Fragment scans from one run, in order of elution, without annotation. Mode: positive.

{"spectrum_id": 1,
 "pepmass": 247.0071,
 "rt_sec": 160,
 "productMz": [187.002,159.008,186.929,171.907,143.012,143.984,153.895,168.991,168.919,90.903],
 "intensity": [999,998,676,422,390,352,322,320,235,224]}

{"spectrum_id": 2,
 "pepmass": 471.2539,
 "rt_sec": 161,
 "productMz": [206.119,323.197,107.049,158.119,126.090,101.062,305.186,471.256,291.171,306.167],
 "intensity": [999,968,721,552,414,297,214,203,175,150]}

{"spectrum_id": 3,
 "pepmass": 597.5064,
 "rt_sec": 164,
 "productMz": [528.497,519.491,172.998,529.000,154.986,136.976,247.935,545.963,507.500,529.510],
 "intensity": [999,220,181,174,150,139,116,92,81,77]}

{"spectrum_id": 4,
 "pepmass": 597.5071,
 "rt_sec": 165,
 "productMz": [528.500,154.987,507.496,519.502,528.996,537.493,136.976,529.490,565.970,245.936],
 "intensity": [999,228,227,227,180,175,158,100,98,67]}

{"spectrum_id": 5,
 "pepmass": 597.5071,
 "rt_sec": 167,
 "productMz": [528.500,537.503,519.487,529.001,136.975,565.967,451.494,498.501,247.930,545.969],
 "intensity": [999,325,272,194,168,144,139,130,106,98]}

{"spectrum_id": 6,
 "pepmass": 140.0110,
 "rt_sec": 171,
 "productMz": [97.007,99.003,80.993,124.965,78.995,125.974,79.019,131.997,89.997,132.901],
 "intensity": [999,961,886,594,493,486,182,176,145,142]}

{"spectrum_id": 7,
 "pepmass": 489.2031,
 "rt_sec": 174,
 "productMz": [338.157,356.167,338.661,347.164,116.987,356.671,98.976,177.007,326.158,411.187],
 "intensity": [999,448,227,219,161,156,153,129,125,122]}

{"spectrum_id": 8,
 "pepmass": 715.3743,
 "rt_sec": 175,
 "productMz": [421.275,439.287,457.297,403.264,173.097,422.282,155.087,393.280,267.174,109.102],
 "intensity": [999,620,486,338,268,195,138,137,135,121]}

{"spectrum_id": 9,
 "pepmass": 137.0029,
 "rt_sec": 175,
 "productMz": [95.010,95.999,104.014,86.992,86.002,116.006,77.987,125.011,76.998,96.998],
 "intensity": [999,914,721,628,265,171,159,91,81,80]}

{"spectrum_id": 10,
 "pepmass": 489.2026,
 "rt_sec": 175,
 "productMz": [338.157,356.169,338.657,411.188,347.159,98.977,219.021,247.086,296.142,279.038],
 "intensity": [999,619,415,309,262,233,182,168,160,160]}

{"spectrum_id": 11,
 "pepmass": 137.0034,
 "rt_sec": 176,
 "productMz": [95.009,95.998,86.992,104.014,116.007,87.993,86.002,77.988,87.927,102.952],
 "intensity": [999,798,599,552,179,124,123,110,94,55]}

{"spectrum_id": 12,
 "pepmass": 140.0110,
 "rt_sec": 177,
 "productMz": [97.009,99.004,78.997,88.993,124.967,117.012,107.965,127.953,120.024,125.004],
 "intensity": [999,898,381,277,271,176,101,91,88,83]}

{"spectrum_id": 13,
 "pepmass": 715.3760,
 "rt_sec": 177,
 "productMz": [421.273,173.096,457.299,439.285,267.175,403.264,147.122,155.087,385.252,149.099],
 "intensity": [999,673,644,543,392,357,354,345,343,325]}

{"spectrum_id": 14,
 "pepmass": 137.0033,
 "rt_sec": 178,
 "productMz": [95.999,95.009,86.993,104.015,116.006,86.002,77.986,125.013,87.998,97.007],
 "intensity": [999,980,951,877,303,218,205,141,118,113]}

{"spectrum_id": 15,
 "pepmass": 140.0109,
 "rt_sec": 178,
 "productMz": [97.007,99.004,124.966,125.973,88.993,106.955,78.998,81.028,111.955,98.004],
 "intensity": [999,848,323,271,259,121,119,110,107,99]}

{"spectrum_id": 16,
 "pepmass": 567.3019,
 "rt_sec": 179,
 "productMz": [435.254,281.157,417.250,263.144,471.282,399.237,213.129,289.158,453.268,251.145],
 "intensity": [999,627,612,560,495,455,393,362,356,248]}

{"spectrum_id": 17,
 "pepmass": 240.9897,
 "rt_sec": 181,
 "productMz": [84.958,180.984,102.971,162.971,120.981,198.993,190.952,170.998,138.987,211.132],
 "intensity": [999,410,259,225,184,148,81,71,60,50]}

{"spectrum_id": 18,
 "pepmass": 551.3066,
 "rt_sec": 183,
 "productMz": [265.159,283.170,437.268,419.260,301.184,171.082,266.164,401.248,291.172,284.174],
 "intensity": [999,860,431,295,287,267,217,200,160,158]}

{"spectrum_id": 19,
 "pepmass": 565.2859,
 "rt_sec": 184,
 "productMz": [263.143,281.154,264.145,221.098,223.112,213.130,249.129,245.134,299.165,248.122],
 "intensity": [999,242,124,79,74,65,63,60,57,54]}

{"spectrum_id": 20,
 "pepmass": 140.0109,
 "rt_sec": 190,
 "productMz": [99.002,97.007,78.997,88.994,124.965,127.000,100.937,101.991,99.994,88.966],
 "intensity": [999,835,454,279,199,175,161,118,115,114]}

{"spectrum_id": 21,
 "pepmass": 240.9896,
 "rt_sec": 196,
 "productMz": [84.959,180.985,102.970,162.973,123.042,116.050,144.045,152.987,198.996,145.046],
 "intensity": [999,549,454,345,222,203,171,147,144,132]}

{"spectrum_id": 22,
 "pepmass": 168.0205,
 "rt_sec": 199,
 "productMz": [101.998,108.018,138.018,100.002,109.007,138.992,72.938,110.993,120.982,102.999],
 "intensity": [999,991,888,768,460,270,221,212,200,173]}

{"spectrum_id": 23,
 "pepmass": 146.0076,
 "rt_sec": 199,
 "productMz": [95.010,104.016,86.993,96.000,125.009,134.920,108.959,116.909,72.937,135.920],
 "intensity": [999,475,314,233,133,125,107,102,100,89]}

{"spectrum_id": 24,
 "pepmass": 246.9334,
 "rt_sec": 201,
 "productMz": [186.928,171.905,159.007,187.002,168.918,143.013,153.895,189.914,90.903,143.983],
 "intensity": [999,972,822,549,441,395,381,329,294,236]}

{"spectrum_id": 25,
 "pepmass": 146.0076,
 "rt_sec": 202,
 "productMz": [104.014,95.009,95.999,134.923,86.993,99.009,86.004,90.946,124.993,76.998],
 "intensity": [999,833,316,203,197,144,143,135,124,120]}

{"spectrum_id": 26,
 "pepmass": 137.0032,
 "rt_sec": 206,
 "productMz": [86.993,95.010,95.999,104.015,86.004,77.986,105.009,99.005,125.011,118.003],
 "intensity": [999,927,920,579,283,145,67,58,52,51]}

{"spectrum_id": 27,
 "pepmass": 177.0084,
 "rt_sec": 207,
 "productMz": [95.009,104.015,96.005,86.003,105.014,97.004,116.006,117.002,117.999,126.009],
 "intensity": [999,380,325,297,230,217,154,147,134,112]}

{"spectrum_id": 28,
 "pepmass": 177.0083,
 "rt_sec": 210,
 "productMz": [95.009,104.015,96.006,116.007,86.002,117.003,86.999,105.012,97.004,125.012],
 "intensity": [999,498,302,286,247,186,183,150,117,115]}

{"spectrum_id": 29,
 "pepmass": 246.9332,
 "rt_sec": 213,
 "productMz": [186.929,171.904,159.007,153.895,187.003,168.919,189.916,143.011,124.998,143.983],
 "intensity": [999,727,618,318,279,266,257,240,214,160]}

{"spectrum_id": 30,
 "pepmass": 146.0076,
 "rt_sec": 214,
 "productMz": [95.009,86.993,95.998,104.012,86.004,116.007,77.987,105.004,71.928,76.997],
 "intensity": [999,469,332,299,218,184,170,139,83,79]}

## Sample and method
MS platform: Maxis II HD Bruker q-TOF
Sample: run type: standard
Project: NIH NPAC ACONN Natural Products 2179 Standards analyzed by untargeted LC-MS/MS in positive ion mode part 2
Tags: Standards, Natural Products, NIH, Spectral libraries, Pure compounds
